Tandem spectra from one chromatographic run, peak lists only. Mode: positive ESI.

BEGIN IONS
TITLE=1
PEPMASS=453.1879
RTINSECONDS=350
453.1869 100
433.1540 16
395.0015 14
390.1843 13
356.1498 14
333.1136 16
330.1667 11
324.1047 13
307.1016 13
306.1478 10
304.1476 12
281.9800 13
273.1112 13
262.9573 12
253.0812 13
250.9069 10
250.0606 15
243.1088 11
243.0871 15
235.0405 11
224.9684 14
190.1638 12
189.0196 10
167.0670 10
140.0733 13
133.0787 11
108.0932 15
99.0421 11
END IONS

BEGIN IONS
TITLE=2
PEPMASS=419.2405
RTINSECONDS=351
419.2422 100
402.2127 10
392.2640 9
371.1839 13
360.2544 15
338.2233 9
315.1530 10
309.3385 11
292.9162 10
291.0038 14
285.0892 14
284.1906 9
265.0470 13
256.1102 12
252.0574 10
243.1242 12
231.1646 10
228.9785 13
226.9794 14
223.0527 10
176.1547 12
175.0378 16
166.9745 14
150.0633 12
145.0672 13
136.0673 11
130.0506 12
81.0727 14
END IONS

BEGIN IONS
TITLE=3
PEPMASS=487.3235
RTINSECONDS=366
487.3184 100
442.2959 13
407.1160 11
399.1413 15
394.9623 12
361.0250 13
356.1914 13
336.9453 10
334.7231 13
332.2038 14
329.1816 13
321.2518 11
317.9502 12
302.9667 13
294.9954 13
287.1141 11
278.0913 10
250.1519 15
242.2728 14
239.1393 12
227.9542 10
224.1048 14
206.9306 14
149.0139 14
135.0814 16
114.8935 13
105.0764 17
97.0208 16
END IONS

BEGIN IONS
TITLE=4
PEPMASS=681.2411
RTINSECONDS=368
681.2336 17
679.4604 12
678.4468 14
677.4409 24
589.1758 11
572.1706 10
554.0096 11
552.3328 12
551.3232 10
528.2400 12
488.1568 11
478.1461 11
453.1917 10
438.1992 28
437.2722 14
437.1915 100
435.1830 18
393.0404 11
352.9768 13
312.2722 10
283.0994 11
270.1784 10
198.9741 12
183.9757 10
175.1378 13
143.0250 11
116.0876 11
84.0458 13
END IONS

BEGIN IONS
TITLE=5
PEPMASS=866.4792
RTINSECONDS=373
745.0057 6
729.3104 5
570.7634 7
512.2162 6
495.3197 6
474.3281 5
474.2413 6
457.1595 5
456.1824 5
455.2135 7
455.1737 16
454.9308 6
454.1693 38
453.2928 7
453.1659 100
452.2816 6
451.3338 6
448.0836 6
439.1944 7
438.2076 5
437.1981 7
434.7936 5
431.2195 7
312.2572 29
311.3013 5
311.2559 98
212.2052 6
120.0816 14
END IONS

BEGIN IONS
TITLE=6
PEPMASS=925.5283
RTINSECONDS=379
923.0021 10
922.0065 20
476.2644 5
475.2632 19
474.2574 100
452.2749 12
431.2161 10
413.2062 8
311.2577 6
END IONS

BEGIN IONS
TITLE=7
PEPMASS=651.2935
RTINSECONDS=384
649.3850 11
614.3074 24
595.1300 10
532.3208 11
531.2803 11
530.2900 19
498.1463 10
445.2274 17
444.0569 10
371.1913 12
338.2852 11
337.1097 22
326.2731 58
325.2751 100
309.0047 11
292.0084 10
290.0409 12
287.9968 10
243.1488 10
235.9799 19
234.9763 10
206.0187 10
191.9909 14
191.1765 10
173.0205 11
169.0175 12
156.0119 16
140.1484 11
END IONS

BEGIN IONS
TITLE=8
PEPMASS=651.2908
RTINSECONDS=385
615.3143 14
614.3073 16
566.2820 7
531.2859 13
530.2789 26
447.2295 13
446.2334 7
445.2893 8
445.2296 34
427.2168 7
338.1095 18
337.1027 56
326.2757 22
325.2732 100
244.1293 7
234.9715 8
230.0444 7
229.0776 7
211.0384 12
206.0154 8
186.1144 7
173.0229 24
155.0070 16
123.0823 7
107.0868 7
98.9964 8
91.9162 7
55.0452 8
END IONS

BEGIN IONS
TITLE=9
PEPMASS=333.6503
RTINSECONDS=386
331.2094 12
314.1962 10
314.0306 9
311.0750 13
263.1182 12
258.0128 11
254.1572 11
250.9853 10
248.1088 9
246.9859 10
246.2304 9
239.9957 17
237.9475 15
236.9673 9
224.1278 15
212.9732 15
166.0277 10
163.1433 10
163.0062 11
157.1038 9
150.0681 10
149.0589 100
136.9335 9
127.0438 13
125.0308 10
117.1221 9
106.0423 12
105.0320 13
END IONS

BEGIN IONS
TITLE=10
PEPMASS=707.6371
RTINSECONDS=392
664.3002 6
635.3058 5
618.3145 7
617.3105 25
495.2445 5
484.1589 5
461.1893 5
455.0283 6
449.1530 5
437.1886 7
428.0879 5
427.1876 5
423.6695 7
367.3101 7
366.3170 25
365.3141 100
364.3033 7
363.2979 11
354.1514 5
340.1123 5
324.1510 5
313.0768 5
282.0766 6
265.3188 6
263.1183 5
215.1430 6
166.9795 5
101.0263 6
END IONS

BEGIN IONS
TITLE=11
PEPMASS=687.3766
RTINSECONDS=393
685.4297 7
596.3237 5
595.3320 8
413.2680 6
411.1982 8
410.1930 22
409.1890 100
353.1628 15
344.3338 6
337.1568 5
336.1555 9
335.1533 20
333.0988 4
318.1424 4
317.1402 5
252.8185 4
END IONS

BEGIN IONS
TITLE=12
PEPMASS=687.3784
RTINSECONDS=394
685.4230 7
410.1916 21
409.1881 100
353.1635 24
336.1549 5
335.1532 20
317.1417 5
END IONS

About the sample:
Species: Achromobacter xylosoxidans
MS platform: maXis
Preparation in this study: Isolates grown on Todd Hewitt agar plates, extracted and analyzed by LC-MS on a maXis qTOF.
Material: clinical isolate from cystic fibrosis patient
Medium: Todd Hewitt agar
Dataset: CF Strains Todd Hewitt Agar
